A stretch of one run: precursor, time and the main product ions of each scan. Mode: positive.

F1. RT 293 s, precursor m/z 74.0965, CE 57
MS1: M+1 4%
strong (>30%): 74.0966

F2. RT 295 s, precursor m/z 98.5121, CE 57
strong (>30%): 55.9347 56.9425 72.9373 90.9478

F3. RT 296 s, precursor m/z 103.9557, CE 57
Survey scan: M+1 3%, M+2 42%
strong (>30%): 62.9293

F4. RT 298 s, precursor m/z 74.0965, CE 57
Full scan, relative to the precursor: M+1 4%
strong (>30%): 74.0965

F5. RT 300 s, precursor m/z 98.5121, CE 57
strong (>30%): 55.9347 56.9425 72.9373 90.9479

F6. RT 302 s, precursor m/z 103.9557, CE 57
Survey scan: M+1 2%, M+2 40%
strong (>30%): 62.9293

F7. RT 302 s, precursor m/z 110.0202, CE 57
strong (>30%): 65.0393 82.9472 87.0044

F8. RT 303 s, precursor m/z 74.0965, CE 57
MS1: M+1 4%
strong (>30%): 74.0965
weak (<5%): 74.0603

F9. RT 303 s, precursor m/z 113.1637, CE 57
strong (>30%): 68.0496 70.0652 71.9291 72.9373 90.9476 96.0810

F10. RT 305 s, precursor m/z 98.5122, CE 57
strong (>30%): 55.9347 56.9425 72.9373 90.9478

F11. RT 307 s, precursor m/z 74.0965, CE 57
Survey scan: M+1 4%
strong (>30%): 74.0965
weak (<5%): 74.0603

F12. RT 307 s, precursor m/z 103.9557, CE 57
strong (>30%): 60.0810 62.9293
medium (5-30%): 58.0654

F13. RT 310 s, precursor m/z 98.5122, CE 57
strong (>30%): 56.9425 72.9373 90.9478
medium (5-30%): 55.9347

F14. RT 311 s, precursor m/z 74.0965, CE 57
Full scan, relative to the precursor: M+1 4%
strong (>30%): 74.0966

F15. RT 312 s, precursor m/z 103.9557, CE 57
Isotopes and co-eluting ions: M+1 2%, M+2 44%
strong (>30%): 62.9293
weak (<5%): 60.0811

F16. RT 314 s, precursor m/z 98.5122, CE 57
strong (>30%): 55.9347 56.9425 72.9373 90.9479

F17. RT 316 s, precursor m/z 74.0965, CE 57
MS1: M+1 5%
strong (>30%): 74.0966
weak (<5%): 74.0601

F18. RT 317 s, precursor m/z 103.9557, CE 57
strong (>30%): 62.9293

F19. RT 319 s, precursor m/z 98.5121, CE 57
strong (>30%): 55.9347 56.9425 72.9373 90.9478

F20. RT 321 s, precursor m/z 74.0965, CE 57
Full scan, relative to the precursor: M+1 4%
strong (>30%): 74.0966
weak (<5%): 74.0601

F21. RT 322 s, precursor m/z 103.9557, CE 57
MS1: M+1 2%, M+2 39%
strong (>30%): 62.9293

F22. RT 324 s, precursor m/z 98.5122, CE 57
strong (>30%): 55.9347 56.9425 72.9373 90.9478

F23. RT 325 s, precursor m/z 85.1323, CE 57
strong (>30%): 66.1156 68.1297 85.1324
weak (<5%): 74.2464

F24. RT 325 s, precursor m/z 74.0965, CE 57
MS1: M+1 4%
strong (>30%): 74.0965
weak (<5%): 74.0600

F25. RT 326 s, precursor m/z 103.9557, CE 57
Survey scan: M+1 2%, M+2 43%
strong (>30%): 62.9293

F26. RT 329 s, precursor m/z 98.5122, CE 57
strong (>30%): 55.9347 56.9425 72.9373 90.9478
weak (<5%): 57.9349

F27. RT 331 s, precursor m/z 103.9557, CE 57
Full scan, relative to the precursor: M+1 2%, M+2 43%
strong (>30%): 62.9293

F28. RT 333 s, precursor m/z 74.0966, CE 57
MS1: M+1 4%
strong (>30%): 74.0965
weak (<5%): 74.0601

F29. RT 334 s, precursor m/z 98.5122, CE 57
strong (>30%): 56.9425 72.9373 90.9479
medium (5-30%): 55.9347

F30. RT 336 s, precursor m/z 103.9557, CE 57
strong (>30%): 62.9293

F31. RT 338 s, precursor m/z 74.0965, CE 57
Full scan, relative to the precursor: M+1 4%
strong (>30%): 74.0966
weak (<5%): 74.0602

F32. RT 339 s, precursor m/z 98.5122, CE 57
strong (>30%): 55.9347 56.9425 72.9373 90.9478
weak (<5%): 57.9351

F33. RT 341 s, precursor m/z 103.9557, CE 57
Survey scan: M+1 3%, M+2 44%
strong (>30%): 62.9293

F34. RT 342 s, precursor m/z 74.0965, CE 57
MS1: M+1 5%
strong (>30%): 74.0965

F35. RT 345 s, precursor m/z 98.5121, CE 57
strong (>30%): 55.9347 56.9425 72.9373 90.9478
weak (<5%): 57.9351 70.0653

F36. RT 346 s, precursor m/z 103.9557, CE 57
strong (>30%): 62.9293

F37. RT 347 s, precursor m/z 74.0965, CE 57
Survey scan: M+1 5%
strong (>30%): 74.0965
weak (<5%): 74.0602

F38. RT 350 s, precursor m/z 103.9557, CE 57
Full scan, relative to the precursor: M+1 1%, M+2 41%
strong (>30%): 62.9293

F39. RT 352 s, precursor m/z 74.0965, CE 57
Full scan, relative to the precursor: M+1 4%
strong (>30%): 74.0965
weak (<5%): 74.0602

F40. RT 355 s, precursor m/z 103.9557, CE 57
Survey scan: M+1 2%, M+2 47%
strong (>30%): 62.9293

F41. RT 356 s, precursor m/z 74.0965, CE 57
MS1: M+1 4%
strong (>30%): 74.0966
weak (<5%): 74.0602

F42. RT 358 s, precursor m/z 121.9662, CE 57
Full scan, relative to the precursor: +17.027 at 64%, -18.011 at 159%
strong (>30%): 58.0705 79.0541 94.0647 105.0698
medium (5-30%): 66.9614

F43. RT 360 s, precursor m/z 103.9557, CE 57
strong (>30%): 62.9293

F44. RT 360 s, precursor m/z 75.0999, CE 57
strong (>30%): 75.0998
weak (<5%): 50.0046

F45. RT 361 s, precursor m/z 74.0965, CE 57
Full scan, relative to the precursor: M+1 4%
strong (>30%): 74.0965
weak (<5%): 74.0602

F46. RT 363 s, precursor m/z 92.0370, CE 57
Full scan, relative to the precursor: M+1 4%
strong (>30%): 52.0186 74.2449

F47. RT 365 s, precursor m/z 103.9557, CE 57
strong (>30%): 62.9293

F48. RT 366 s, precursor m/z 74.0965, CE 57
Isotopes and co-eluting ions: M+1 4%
strong (>30%): 74.0965
weak (<5%): 74.0603

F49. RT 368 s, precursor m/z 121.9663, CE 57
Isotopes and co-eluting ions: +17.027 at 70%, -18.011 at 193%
strong (>30%): 79.0542 94.0655 105.0699
medium (5-30%): 104.8921

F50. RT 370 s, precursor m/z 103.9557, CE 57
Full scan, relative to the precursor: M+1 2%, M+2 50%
strong (>30%): 62.9292

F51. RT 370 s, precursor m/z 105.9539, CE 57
strong (>30%): 64.9274

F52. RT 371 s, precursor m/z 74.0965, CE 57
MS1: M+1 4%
strong (>30%): 74.0965
weak (<5%): 74.0601

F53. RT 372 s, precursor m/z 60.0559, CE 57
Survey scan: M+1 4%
strong (>30%): 60.0559

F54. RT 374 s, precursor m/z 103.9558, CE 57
strong (>30%): 62.9293

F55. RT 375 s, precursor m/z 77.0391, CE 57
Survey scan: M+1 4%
strong (>30%): 51.0233 77.0387
medium (5-30%): 50.0155 53.0389

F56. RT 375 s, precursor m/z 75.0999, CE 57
strong (>30%): 75.0999
weak (<5%): 75.0556

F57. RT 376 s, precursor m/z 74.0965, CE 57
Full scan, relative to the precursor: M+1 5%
strong (>30%): 74.0965
weak (<5%): 74.0601

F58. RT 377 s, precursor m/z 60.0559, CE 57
strong (>30%): 60.0447 60.0557 60.0639

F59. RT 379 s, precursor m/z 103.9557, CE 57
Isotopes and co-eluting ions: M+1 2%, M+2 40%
strong (>30%): 62.9293

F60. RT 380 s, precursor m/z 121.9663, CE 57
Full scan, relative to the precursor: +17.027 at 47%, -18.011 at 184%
strong (>30%): 79.0542 94.0653 105.0700

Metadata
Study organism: Eggerthella lenta
MS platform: Thermo Q Exactive HF hybrid Orbitrap
Sample: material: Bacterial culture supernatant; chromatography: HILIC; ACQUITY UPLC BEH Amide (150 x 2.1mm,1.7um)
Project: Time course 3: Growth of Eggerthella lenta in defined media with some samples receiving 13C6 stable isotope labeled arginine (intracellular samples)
